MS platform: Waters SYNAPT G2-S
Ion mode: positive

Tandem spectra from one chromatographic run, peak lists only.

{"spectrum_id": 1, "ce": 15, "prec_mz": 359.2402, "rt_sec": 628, "peak_mz": [119.087, 158.966, 174.129, 233.059, 238.809, 299.212, 308.707, 327.687, 331.134, 359.237], "y": [33, 23, 28, 29, 25, 18, 18, 24, 23, 100]}

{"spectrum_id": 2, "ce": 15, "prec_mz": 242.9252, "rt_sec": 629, "peak_mz": [112.076, 121.074, 142.040, 148.087, 170.071, 186.130, 189.139, 202.143, 213.092, 229.110], "y": [52, 29, 68, 37, 27, 44, 100, 41, 30, 29]}

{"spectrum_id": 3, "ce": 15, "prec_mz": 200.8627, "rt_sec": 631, "peak_mz": [119.075, 132.053, 145.065, 145.074, 148.084, 157.090, 163.945, 167.070, 186.095], "y": [72, 58, 50, 47, 53, 100, 50, 50, 56]}

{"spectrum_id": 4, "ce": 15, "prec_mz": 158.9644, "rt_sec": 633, "peak_mz": [121.074, 135.095, 145.076, 146.067, 147.094], "y": [29, 35, 100, 73, 80]}

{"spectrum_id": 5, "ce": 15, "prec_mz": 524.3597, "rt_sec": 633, "peak_mz": [184.888, 184.979, 185.057, 253.888, 322.982, 443.027, 448.300, 457.475, 463.250, 524.356], "y": [49, 16, 16, 18, 34, 57, 17, 23, 19, 100]}

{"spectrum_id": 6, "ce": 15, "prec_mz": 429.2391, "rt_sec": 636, "peak_mz": [193.842, 303.895, 311.289, 311.299, 340.195, 362.223, 379.150, 396.909, 412.355, 424.012], "y": [23, 25, 91, 100, 30, 23, 23, 26, 23, 37]}

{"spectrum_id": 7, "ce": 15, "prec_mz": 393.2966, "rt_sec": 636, "peak_mz": [150.026, 197.787, 256.723, 310.950, 323.329, 326.145, 338.729, 369.051, 374.131, 393.297], "y": [11, 8, 8, 17, 9, 12, 19, 9, 13, 100]}

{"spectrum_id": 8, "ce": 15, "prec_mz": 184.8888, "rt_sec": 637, "peak_mz": [102.956, 103.002, 147.102, 171.101, 171.903, 175.168], "y": [28, 30, 59, 100, 43, 32]}

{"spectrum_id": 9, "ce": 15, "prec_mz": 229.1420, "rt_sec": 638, "peak_mz": [129.057, 131.076, 157.061, 181.081, 182.078, 187.013, 192.111, 194.078, 197.208, 217.042], "y": [69, 95, 76, 100, 79, 74, 71, 71, 76, 67]}

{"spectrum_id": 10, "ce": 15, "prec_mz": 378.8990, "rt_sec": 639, "peak_mz": [134.097, 176.028, 184.178, 192.116, 198.062, 291.102, 309.978, 310.003, 310.050, 347.860], "y": [6, 3, 4, 3, 4, 5, 100, 3, 4, 5]}

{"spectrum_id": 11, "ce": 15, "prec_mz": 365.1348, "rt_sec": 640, "peak_mz": [178.971, 185.133, 200.860, 232.809, 263.102, 267.050, 336.266, 336.316, 365.131], "y": [17, 14, 15, 13, 20, 17, 13, 18, 100]}

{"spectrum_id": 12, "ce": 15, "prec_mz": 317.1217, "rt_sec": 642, "peak_mz": [147.068, 154.062, 159.090, 184.889, 210.095, 234.129, 260.208, 260.926, 279.206, 317.119], "y": [19, 26, 22, 27, 15, 17, 24, 28, 16, 100]}

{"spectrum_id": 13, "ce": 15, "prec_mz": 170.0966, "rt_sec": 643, "peak_mz": [103.063, 106.862, 115.841, 117.055, 139.842, 142.062, 144.082, 152.063, 168.081, 170.095], "y": [49, 42, 61, 49, 65, 47, 61, 47, 51, 100]}

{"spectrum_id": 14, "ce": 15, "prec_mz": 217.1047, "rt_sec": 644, "peak_mz": [133.145, 137.108, 142.065, 151.032, 161.106, 162.103, 163.034, 177.111, 205.087, 217.104], "y": [38, 41, 30, 31, 44, 73, 64, 39, 34, 100]}

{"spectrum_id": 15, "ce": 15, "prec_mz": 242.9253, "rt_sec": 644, "peak_mz": [107.059, 109.079, 120.079, 124.088, 144.082, 161.047, 176.899, 199.088, 226.110, 229.084], "y": [41, 45, 33, 100, 50, 53, 55, 83, 60, 40]}

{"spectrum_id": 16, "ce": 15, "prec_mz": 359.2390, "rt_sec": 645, "peak_mz": [135.116, 195.065, 196.063, 251.121, 257.137, 273.135, 300.189, 327.176, 344.814, 359.242], "y": [12, 10, 11, 11, 16, 11, 12, 11, 11, 100]}

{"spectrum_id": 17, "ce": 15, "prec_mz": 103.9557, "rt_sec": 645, "peak_mz": [100.501], "y": [100]}

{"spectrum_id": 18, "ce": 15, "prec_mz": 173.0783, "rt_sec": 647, "peak_mz": [117.055, 118.055, 132.950, 134.096, 137.093, 137.117, 143.940, 158.096, 160.086, 161.092], "y": [68, 56, 41, 59, 46, 41, 84, 78, 100, 41]}

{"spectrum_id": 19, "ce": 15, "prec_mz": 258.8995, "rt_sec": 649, "peak_mz": [106.064, 115.055, 160.096, 188.119, 191.164, 202.100, 206.127, 218.083, 218.243], "y": [33, 26, 21, 37, 23, 30, 30, 100, 29]}

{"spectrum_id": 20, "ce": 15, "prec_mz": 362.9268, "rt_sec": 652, "peak_mz": [152.126, 193.102, 252.113, 324.154, 349.206], "y": [66, 100, 94, 47, 59]}

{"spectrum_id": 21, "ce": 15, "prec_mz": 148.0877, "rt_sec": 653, "peak_mz": [101.038, 106.049, 109.074, 122.095, 131.061, 132.068, 132.078, 133.061, 135.090], "y": [40, 62, 62, 98, 100, 35, 44, 60, 41]}

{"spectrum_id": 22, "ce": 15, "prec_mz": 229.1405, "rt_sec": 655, "peak_mz": [121.842, 126.083, 130.068, 139.145, 148.089, 160.946, 176.109, 189.112, 212.237, 229.137], "y": [45, 61, 45, 49, 57, 45, 49, 75, 46, 100]}

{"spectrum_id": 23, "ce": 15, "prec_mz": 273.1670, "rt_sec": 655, "peak_mz": [175.087, 180.084, 189.075, 190.161, 213.136, 224.279, 230.097, 252.885, 271.210, 273.166], "y": [14, 21, 16, 18, 17, 14, 36, 25, 20, 100]}

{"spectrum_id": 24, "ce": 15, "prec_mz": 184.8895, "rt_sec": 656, "peak_mz": [126.092, 128.049, 130.064, 143.067, 155.061, 156.083, 158.072, 160.111, 167.074, 182.099], "y": [88, 100, 59, 91, 59, 84, 72, 75, 66, 69]}

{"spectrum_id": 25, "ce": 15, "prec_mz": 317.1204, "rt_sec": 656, "peak_mz": [111.043, 146.096, 176.134, 184.890, 243.131, 298.113], "y": [37, 34, 24, 100, 39, 39]}

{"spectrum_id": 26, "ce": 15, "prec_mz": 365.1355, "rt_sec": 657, "peak_mz": [105.071, 120.084, 184.885, 217.047, 232.817, 239.026, 263.329, 265.165, 331.764], "y": [53, 100, 78, 44, 78, 47, 61, 72, 72]}

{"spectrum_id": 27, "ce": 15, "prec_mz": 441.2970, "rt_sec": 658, "peak_mz": [128.849, 179.013, 242.092, 242.101, 307.341, 339.359, 348.694, 384.426, 388.821, 441.292], "y": [74, 69, 74, 69, 73, 74, 71, 71, 74, 100]}

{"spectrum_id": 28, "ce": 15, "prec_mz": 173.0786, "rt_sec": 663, "peak_mz": [105.045, 118.039, 118.069, 130.066, 133.075, 133.085, 145.083, 146.094, 157.089, 159.090], "y": [80, 100, 61, 80, 48, 52, 66, 52, 73, 64]}

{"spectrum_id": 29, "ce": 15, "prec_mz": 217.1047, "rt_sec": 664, "peak_mz": [122.108, 133.012, 149.059, 149.082, 156.044, 157.101, 173.113, 178.097, 188.193, 217.106], "y": [100, 54, 52, 42, 52, 48, 42, 44, 46, 84]}

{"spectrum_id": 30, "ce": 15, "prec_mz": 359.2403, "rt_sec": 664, "peak_mz": [148.110, 161.989, 187.101, 239.138, 269.209, 275.812, 319.129, 332.172, 335.250, 359.241], "y": [5, 5, 12, 4, 4, 6, 4, 4, 5, 100]}

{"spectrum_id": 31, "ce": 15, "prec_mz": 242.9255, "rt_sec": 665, "peak_mz": [106.066, 124.091, 157.093, 174.093, 174.106, 181.078, 184.092, 185.107, 186.129, 205.178], "y": [58, 47, 50, 100, 95, 74, 50, 84, 55, 68]}

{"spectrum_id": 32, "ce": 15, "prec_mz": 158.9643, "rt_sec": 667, "peak_mz": [100.074, 109.077, 116.046, 116.062, 128.061, 130.061, 134.098, 143.074, 144.079, 156.080], "y": [25, 27, 25, 46, 47, 31, 88, 34, 46, 100]}

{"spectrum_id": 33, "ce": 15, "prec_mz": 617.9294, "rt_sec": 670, "peak_mz": [134.170, 166.948, 224.035, 243.142, 253.273, 361.306, 375.774, 383.126, 420.844, 536.184], "y": [100, 52, 35, 57, 31, 44, 35, 76, 35, 41]}

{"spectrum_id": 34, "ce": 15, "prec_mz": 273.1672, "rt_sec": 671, "peak_mz": [121.017, 174.066, 183.035, 188.118, 199.192, 213.136, 220.996, 258.131, 267.798, 273.168], "y": [30, 45, 35, 43, 30, 49, 42, 36, 30, 100]}

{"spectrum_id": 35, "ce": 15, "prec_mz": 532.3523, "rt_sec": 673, "peak_mz": [125.069, 147.062, 160.904, 230.816, 341.298, 357.760, 359.002, 410.147, 415.044, 500.112], "y": [62, 65, 71, 36, 36, 36, 62, 38, 100, 60]}

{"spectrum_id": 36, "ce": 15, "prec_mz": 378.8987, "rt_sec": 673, "peak_mz": [132.980, 138.102, 172.094, 242.853, 316.349, 320.114], "y": [38, 29, 34, 38, 100, 45]}

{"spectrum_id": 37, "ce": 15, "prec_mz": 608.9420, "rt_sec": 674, "peak_mz": [120.026, 135.004, 140.068, 266.997, 281.942, 295.102, 355.062, 453.192, 503.981, 603.136], "y": [61, 89, 64, 67, 100, 85, 94, 58, 63, 61]}

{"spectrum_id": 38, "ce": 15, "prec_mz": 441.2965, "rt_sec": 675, "peak_mz": [185.134, 230.153, 238.176, 323.058, 402.044, 408.732, 410.173, 434.939, 435.167, 441.293], "y": [92, 100, 76, 70, 65, 65, 81, 62, 62, 86]}

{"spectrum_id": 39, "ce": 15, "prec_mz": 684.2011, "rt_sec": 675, "peak_mz": [147.066, 207.031, 221.083, 281.050, 341.017, 343.016, 355.071, 429.087, 430.096, 684.204], "y": [26, 36, 68, 21, 100, 19, 51, 27, 22, 18]}

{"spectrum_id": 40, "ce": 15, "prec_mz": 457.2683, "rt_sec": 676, "peak_mz": [186.895, 253.105, 255.018, 292.154, 311.293, 321.734, 348.283, 350.665, 378.448], "y": [100, 59, 39, 51, 76, 34, 37, 39, 46]}

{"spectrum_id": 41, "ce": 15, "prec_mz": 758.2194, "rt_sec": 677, "peak_mz": [216.833, 221.084, 244.922, 266.997, 281.057, 282.051, 283.051, 308.330, 342.016, 758.222], "y": [35, 67, 36, 54, 100, 36, 32, 33, 29, 56]}

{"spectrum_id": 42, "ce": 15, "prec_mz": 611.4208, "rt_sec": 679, "peak_mz": [221.083, 266.997, 275.095, 281.052, 283.263, 355.072, 356.070, 400.988, 611.413, 611.429], "y": [22, 30, 17, 34, 16, 13, 16, 13, 100, 23]}

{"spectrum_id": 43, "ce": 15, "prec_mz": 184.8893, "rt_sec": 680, "peak_mz": [100.957, 105.043, 114.034, 114.089, 156.082, 159.090, 170.096, 172.074], "y": [90, 48, 100, 94, 45, 52, 68, 48]}

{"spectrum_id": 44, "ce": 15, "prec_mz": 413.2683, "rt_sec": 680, "peak_mz": [149.136, 232.971, 287.079, 297.268, 322.370, 326.962, 332.140, 357.149, 373.126, 413.264], "y": [87, 58, 53, 42, 50, 45, 50, 71, 100, 41]}

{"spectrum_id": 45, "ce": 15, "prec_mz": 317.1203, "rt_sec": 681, "peak_mz": [149.133, 159.050, 173.113, 180.107, 184.887, 213.140, 244.165, 246.185, 253.170, 317.121], "y": [33, 16, 22, 16, 25, 43, 22, 39, 16, 100]}

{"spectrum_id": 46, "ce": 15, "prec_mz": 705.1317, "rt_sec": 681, "peak_mz": [107.069, 224.921, 228.954, 276.848, 315.158, 358.145, 382.878, 437.275, 473.892, 705.129], "y": [10, 11, 12, 11, 12, 9, 12, 11, 16, 100]}

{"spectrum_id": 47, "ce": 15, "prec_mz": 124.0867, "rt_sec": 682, "peak_mz": [104.854, 104.914, 106.104, 111.140, 115.003, 118.027, 118.990, 118.997, 124.089], "y": [20, 47, 34, 25, 24, 28, 20, 34, 100]}

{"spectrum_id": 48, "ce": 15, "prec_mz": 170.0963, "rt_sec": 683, "peak_mz": [117.060, 128.143, 129.059, 131.084, 152.063, 157.089, 158.096, 161.910, 162.208, 170.095], "y": [12, 27, 10, 15, 36, 16, 19, 16, 26, 100]}

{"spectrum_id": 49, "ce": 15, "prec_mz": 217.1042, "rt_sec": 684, "peak_mz": [110.055, 118.063, 123.080, 132.083, 147.094, 163.088, 173.111, 173.133, 188.085, 201.135], "y": [65, 68, 68, 97, 71, 82, 65, 79, 71, 100]}

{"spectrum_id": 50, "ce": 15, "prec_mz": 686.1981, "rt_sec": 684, "peak_mz": [147.065, 221.085, 283.051, 325.989, 327.981, 341.017, 343.017, 355.070, 357.070, 401.153], "y": [52, 34, 32, 34, 26, 100, 39, 53, 38, 26]}

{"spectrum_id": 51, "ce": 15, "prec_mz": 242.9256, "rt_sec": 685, "peak_mz": [105.042, 105.064, 129.075, 146.094, 153.947, 158.092, 185.104, 195.114, 212.122, 214.079], "y": [49, 57, 50, 55, 55, 43, 75, 60, 100, 48]}

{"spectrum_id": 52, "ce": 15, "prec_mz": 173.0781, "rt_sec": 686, "peak_mz": [106.852, 115.057, 116.903, 124.975, 132.079, 148.084, 150.179, 159.105, 170.882, 173.078], "y": [62, 57, 59, 79, 43, 84, 47, 54, 79, 100]}

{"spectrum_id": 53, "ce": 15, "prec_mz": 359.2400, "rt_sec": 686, "peak_mz": [119.085, 148.930, 150.102, 170.837, 220.170, 234.109, 255.261, 273.070, 319.673, 359.237], "y": [7, 6, 5, 13, 9, 8, 14, 6, 6, 100]}

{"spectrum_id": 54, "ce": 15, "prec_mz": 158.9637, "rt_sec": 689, "peak_mz": [115.056, 130.065, 134.067, 135.095, 145.086, 146.088], "y": [55, 59, 94, 65, 67, 100]}

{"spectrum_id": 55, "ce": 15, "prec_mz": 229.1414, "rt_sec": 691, "peak_mz": [108.012, 145.104, 167.968, 170.071, 172.014, 174.806, 203.145, 203.955, 205.135, 229.142], "y": [50, 78, 50, 52, 52, 66, 60, 52, 100, 56]}

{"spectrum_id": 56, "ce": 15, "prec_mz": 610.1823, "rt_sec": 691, "peak_mz": [147.066, 221.084, 222.082, 266.998, 268.999, 281.052, 283.046, 355.068, 356.065, 356.071], "y": [17, 42, 15, 50, 16, 47, 15, 100, 18, 41]}

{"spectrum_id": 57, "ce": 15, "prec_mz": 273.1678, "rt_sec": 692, "peak_mz": [146.096, 155.950, 173.080, 192.176, 215.081, 229.107, 231.111, 260.901, 273.164, 273.170], "y": [53, 87, 50, 44, 50, 42, 54, 42, 100, 96]}

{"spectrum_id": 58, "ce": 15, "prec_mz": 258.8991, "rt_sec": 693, "peak_mz": [108.081, 124.084, 131.044, 138.091, 157.082, 173.082, 175.132, 185.077, 192.113, 240.138], "y": [63, 80, 100, 83, 86, 66, 77, 54, 85, 66]}

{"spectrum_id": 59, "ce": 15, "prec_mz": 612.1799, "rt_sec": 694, "peak_mz": [147.064, 221.084, 222.087, 266.999, 281.052, 282.050, 355.068, 356.069, 357.071, 358.068], "y": [49, 34, 32, 52, 40, 35, 100, 81, 72, 33]}

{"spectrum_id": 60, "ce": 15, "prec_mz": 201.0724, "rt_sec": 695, "peak_mz": [108.074, 132.082, 133.136, 147.056, 147.064, 173.108, 174.102, 183.050, 188.142, 189.092], "y": [59, 74, 38, 100, 59, 69, 74, 48, 41, 51]}

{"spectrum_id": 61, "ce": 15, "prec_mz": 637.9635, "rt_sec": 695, "peak_mz": [226.947, 283.263, 315.741, 365.372, 418.707, 422.010, 428.201, 443.300, 468.677, 584.940], "y": [43, 52, 48, 100, 45, 48, 40, 57, 45, 58]}

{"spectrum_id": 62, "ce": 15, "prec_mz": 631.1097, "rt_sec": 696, "peak_mz": [106.948, 122.927, 150.976, 190.105, 208.983, 360.736, 579.367, 596.473, 624.418, 631.113], "y": [14, 13, 18, 13, 18, 13, 15, 26, 13, 100]}

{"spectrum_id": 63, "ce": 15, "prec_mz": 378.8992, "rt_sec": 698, "peak_mz": [109.851, 141.055, 205.088, 212.236, 261.137, 283.196, 311.127, 323.194, 337.203, 339.251], "y": [43, 65, 54, 62, 84, 68, 49, 100, 86, 51]}

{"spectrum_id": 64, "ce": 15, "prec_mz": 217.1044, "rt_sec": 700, "peak_mz": [116.060, 133.076, 138.048, 143.069, 144.054, 146.132, 147.089, 173.083, 175.124, 217.102], "y": [100, 41, 52, 64, 46, 55, 55, 61, 64, 43]}

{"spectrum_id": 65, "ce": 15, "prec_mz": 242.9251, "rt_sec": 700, "peak_mz": [122.070, 124.091, 145.086, 161.110, 173.102, 210.841, 226.079, 226.097], "y": [47, 39, 100, 71, 35, 39, 39, 39]}

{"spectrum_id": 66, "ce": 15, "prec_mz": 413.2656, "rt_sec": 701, "peak_mz": [195.808, 213.003, 230.157, 283.262, 297.163, 297.279, 329.140, 373.118, 413.261, 413.268], "y": [100, 41, 78, 54, 46, 59, 51, 44, 42, 62]}

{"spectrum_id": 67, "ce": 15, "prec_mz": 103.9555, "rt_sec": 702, "peak_mz": [103.152, 104.299, 104.414], "y": [87, 92, 100]}

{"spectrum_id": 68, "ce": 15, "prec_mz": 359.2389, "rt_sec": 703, "peak_mz": [129.167, 162.055, 171.206, 188.150, 217.245, 221.137, 291.072, 314.335, 344.244, 359.239], "y": [9, 12, 8, 10, 7, 10, 9, 10, 12, 100]}

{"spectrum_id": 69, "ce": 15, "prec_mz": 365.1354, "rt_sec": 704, "peak_mz": [115.837, 120.001, 184.958, 192.079, 232.120, 232.812, 299.798, 309.161, 349.357], "y": [65, 95, 91, 87, 73, 78, 96, 74, 100]}

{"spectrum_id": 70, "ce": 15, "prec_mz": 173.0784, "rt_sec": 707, "peak_mz": [105.043, 130.066, 132.080, 143.059, 144.077, 147.065, 158.096, 160.086, 160.103], "y": [61, 100, 30, 54, 28, 48, 28, 28, 44]}

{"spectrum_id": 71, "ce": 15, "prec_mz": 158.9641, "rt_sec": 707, "peak_mz": [116.062, 121.077, 121.084, 133.063, 144.072, 144.084, 147.068, 147.078, 157.140], "y": [53, 100, 29, 63, 43, 88, 33, 51, 27]}

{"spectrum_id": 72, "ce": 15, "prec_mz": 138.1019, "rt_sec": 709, "peak_mz": [138.073], "y": [100]}

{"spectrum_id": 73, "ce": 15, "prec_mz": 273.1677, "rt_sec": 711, "peak_mz": [108.862, 111.955, 123.093, 133.100, 158.179, 187.111, 191.066, 207.004, 218.218, 273.165], "y": [13, 18, 14, 19, 31, 16, 20, 21, 14, 100]}

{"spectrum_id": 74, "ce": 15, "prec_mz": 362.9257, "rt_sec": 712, "peak_mz": [121.092, 158.962, 160.901, 194.075, 214.160, 252.175, 262.134, 297.114, 308.146], "y": [100, 50, 50, 94, 44, 59, 75, 56, 78]}

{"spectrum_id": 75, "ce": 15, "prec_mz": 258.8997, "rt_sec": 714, "peak_mz": [129.942, 135.178, 155.125, 156.120, 157.205, 186.913, 225.192, 230.131, 241.924, 250.853], "y": [57, 93, 68, 75, 62, 100, 57, 83, 68, 58]}

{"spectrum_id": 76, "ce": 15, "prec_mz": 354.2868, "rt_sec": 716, "peak_mz": [173.091, 173.106, 202.096, 204.172, 267.001, 316.155], "y": [62, 63, 60, 50, 100, 67]}

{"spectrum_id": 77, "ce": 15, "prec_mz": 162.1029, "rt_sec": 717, "peak_mz": [102.093, 121.075, 124.080, 136.085, 147.068, 148.087, 150.024, 160.098, 162.105], "y": [28, 26, 48, 30, 35, 72, 100, 28, 80]}

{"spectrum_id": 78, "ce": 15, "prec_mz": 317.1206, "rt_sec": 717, "peak_mz": [178.122, 179.078, 184.888, 212.107, 212.116, 262.128], "y": [21, 18, 100, 29, 24, 36]}

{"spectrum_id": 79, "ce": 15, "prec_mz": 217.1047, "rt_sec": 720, "peak_mz": [134.094, 135.091, 152.060, 164.118, 173.080, 174.079, 175.098, 177.100, 182.064, 217.107], "y": [95, 100, 60, 90, 79, 53, 91, 60, 86, 79]}

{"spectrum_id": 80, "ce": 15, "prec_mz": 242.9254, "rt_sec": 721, "peak_mz": [124.086, 127.054, 129.067, 132.080, 133.063, 134.084, 149.110, 161.109, 175.123, 186.093], "y": [54, 40, 48, 68, 55, 70, 64, 100, 68, 50]}

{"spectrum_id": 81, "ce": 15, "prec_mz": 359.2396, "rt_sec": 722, "peak_mz": [144.979, 170.838, 193.000, 201.134, 222.258, 238.895, 305.375, 333.217, 353.139, 359.239], "y": [16, 14, 14, 14, 20, 13, 16, 13, 31, 100]}

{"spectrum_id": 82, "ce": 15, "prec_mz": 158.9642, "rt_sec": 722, "peak_mz": [106.076, 115.054, 120.995, 121.076, 121.088, 145.076, 146.071], "y": [35, 91, 100, 46, 46, 54, 69]}

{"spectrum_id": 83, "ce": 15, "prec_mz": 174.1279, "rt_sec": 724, "peak_mz": [107.030, 115.054, 117.047, 122.086, 134.058, 144.077, 147.079, 159.090, 159.107, 174.128], "y": [45, 69, 53, 49, 100, 67, 73, 71, 59, 47]}

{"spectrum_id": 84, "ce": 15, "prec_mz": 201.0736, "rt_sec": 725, "peak_mz": [116.050, 122.066, 134.071, 134.097, 146.078, 156.078, 159.103, 162.112, 171.102, 188.093], "y": [58, 100, 58, 100, 50, 50, 53, 55, 50, 66]}

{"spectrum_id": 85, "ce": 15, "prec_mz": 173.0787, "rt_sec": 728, "peak_mz": [108.045, 117.047, 122.091, 131.089, 133.063, 142.063, 143.072, 158.096, 160.108, 171.092], "y": [100, 47, 44, 86, 80, 65, 77, 53, 50, 44]}

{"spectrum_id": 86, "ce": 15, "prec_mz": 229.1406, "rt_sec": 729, "peak_mz": [100.959, 120.056, 132.085, 148.090, 159.065, 163.939, 174.102, 175.133, 213.140, 229.143], "y": [50, 22, 100, 21, 45, 22, 68, 20, 23, 54]}

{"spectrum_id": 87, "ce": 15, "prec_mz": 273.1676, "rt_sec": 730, "peak_mz": [106.058, 123.877, 147.937, 171.119, 175.119, 193.071, 243.068, 259.037, 271.206, 273.169], "y": [35, 42, 40, 35, 41, 45, 37, 51, 39, 100]}

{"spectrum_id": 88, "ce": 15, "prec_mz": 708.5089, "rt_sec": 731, "peak_mz": [162.956, 439.207, 495.254, 495.268, 496.269, 552.335, 607.387, 663.445, 663.459, 664.447], "y": [50, 57, 56, 91, 91, 40, 85, 100, 91, 89]}

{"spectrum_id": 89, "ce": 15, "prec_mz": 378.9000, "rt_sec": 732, "peak_mz": [106.950, 109.097, 273.124, 311.347, 338.318, 357.337], "y": [100, 55, 90, 48, 40, 38]}

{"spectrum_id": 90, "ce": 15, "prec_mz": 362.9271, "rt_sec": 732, "peak_mz": [149.025, 150.086, 237.098, 280.145, 297.178, 302.140], "y": [67, 88, 100, 56, 56, 59]}

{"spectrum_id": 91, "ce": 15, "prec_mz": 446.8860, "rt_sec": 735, "peak_mz": [106.948, 158.964, 176.824, 188.162, 217.985, 255.215, 332.132, 358.334, 428.275], "y": [38, 40, 66, 59, 47, 100, 38, 34, 60]}

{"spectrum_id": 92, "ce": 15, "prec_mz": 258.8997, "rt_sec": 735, "peak_mz": [145.071, 162.099, 176.084, 188.109, 189.120, 190.126, 200.107, 204.114, 206.121, 240.273], "y": [38, 62, 57, 100, 40, 100, 62, 36, 32, 51]}

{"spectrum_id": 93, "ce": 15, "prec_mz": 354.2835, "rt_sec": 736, "peak_mz": [103.076, 157.075, 229.044, 333.213, 339.135], "y": [53, 100, 34, 34, 38]}

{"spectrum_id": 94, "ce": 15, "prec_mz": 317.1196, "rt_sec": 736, "peak_mz": [121.914, 168.138, 184.888, 195.101, 197.107, 237.113, 259.121, 287.096, 317.115, 317.123], "y": [40, 42, 44, 42, 45, 52, 33, 35, 100, 78]}

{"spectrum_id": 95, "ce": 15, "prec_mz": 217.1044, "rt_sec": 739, "peak_mz": [120.082, 132.084, 134.065, 137.109, 159.070, 177.067, 192.890, 202.112, 203.157, 217.104], "y": [42, 56, 40, 48, 48, 50, 42, 72, 74, 100]}

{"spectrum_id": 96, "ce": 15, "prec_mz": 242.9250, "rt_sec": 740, "peak_mz": [117.998, 124.086, 148.085, 154.064, 185.105, 187.096, 190.095, 194.091, 200.091, 225.072], "y": [55, 88, 74, 100, 50, 60, 72, 62, 57, 62]}

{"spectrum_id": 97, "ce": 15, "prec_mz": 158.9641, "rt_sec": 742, "peak_mz": [100.076, 109.079, 115.054, 116.048, 118.908, 121.038, 141.067, 143.077, 146.082], "y": [61, 68, 47, 71, 45, 100, 49, 64, 49]}

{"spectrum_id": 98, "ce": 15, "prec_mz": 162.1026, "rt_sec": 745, "peak_mz": [102.036, 108.067, 120.081, 121.089, 123.108, 125.071, 136.088, 148.076, 162.104], "y": [32, 27, 59, 44, 59, 52, 100, 26, 56]}

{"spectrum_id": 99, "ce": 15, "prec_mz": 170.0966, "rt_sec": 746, "peak_mz": [100.133, 120.872, 127.056, 128.057, 128.062, 131.047, 141.953, 147.874, 153.070, 170.099], "y": [15, 13, 28, 14, 21, 13, 12, 14, 17, 100]}

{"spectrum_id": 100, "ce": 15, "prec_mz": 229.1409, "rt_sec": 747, "peak_mz": [100.956, 112.910, 124.084, 150.101, 153.113, 174.194, 215.045, 218.892, 223.978, 229.140], "y": [57, 67, 79, 62, 73, 65, 70, 92, 70, 100]}
